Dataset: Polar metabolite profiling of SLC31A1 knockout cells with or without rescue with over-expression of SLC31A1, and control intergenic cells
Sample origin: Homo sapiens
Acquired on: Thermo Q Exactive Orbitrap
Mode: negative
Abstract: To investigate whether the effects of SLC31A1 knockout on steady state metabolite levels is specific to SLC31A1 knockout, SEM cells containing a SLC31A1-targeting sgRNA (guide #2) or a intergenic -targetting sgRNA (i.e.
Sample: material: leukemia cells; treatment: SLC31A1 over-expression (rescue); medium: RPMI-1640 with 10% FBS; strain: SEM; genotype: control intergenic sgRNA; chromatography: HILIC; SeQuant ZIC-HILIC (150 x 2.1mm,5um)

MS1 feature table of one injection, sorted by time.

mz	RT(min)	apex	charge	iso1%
257.934	5.14	2.2e6	-	-
258.029	5.14	2.1e6	-	-
262.982	5.14	2.1e6	-	-
243.990	5.14	1.4e6	-	-
307.003	5.17	4.7e6	-	-
164.017	5.17	4.1e6	-	-
494.890	5.17	2.2e6	-	-
91.741	5.17	2.2e6	-	-
275.013	5.17	1.3e6	-	-
352.980	5.18	4.8e6	-	-
262.988	5.19	5.2e6	-	-
394.757	5.19	4.9e6	-	-
395.176	5.19	4.4e6	-	-
88.107	5.19	3.1e6	-	-
278.983	5.19	3.0e6	-	-
394.884	5.19	2.3e6	-	-
302.014	5.19	1.5e6	-	-
88.105	5.22	3.4e6	-	-
345.001	5.22	2.3e6	-	-
140.990	5.22	2.3e6	-	-
321.985	5.24	5.2e6	-	-
310.977	5.24	3.4e6	-	-
225.997	5.24	3.1e6	-	-
229.015	5.24	2.3e6	-	-
197.977	5.27	3.9e6	-	-
201.001	5.27	3.6e6	-	-
120.999	5.27	3.4e6	-	-
212.983	5.27	3.3e6	-	-
164.989	5.27	3.3e6	-	-
214.987	5.27	3.2e6	-	-
166.054	5.27	2.7e6	-	-
112.987	5.27	2.5e6	-	-
625.948	5.27	1.7e6	-	-
201.991	5.30	4.0e6	-	-
201.021	5.30	3.2e6	-	-
335.016	5.30	2.9e6	-	-
88.107	5.30	2.6e6	-	-
258.011	5.30	2.5e6	-	-
257.867	5.30	2.5e6	-	-
394.777	5.30	2.2e6	-	-
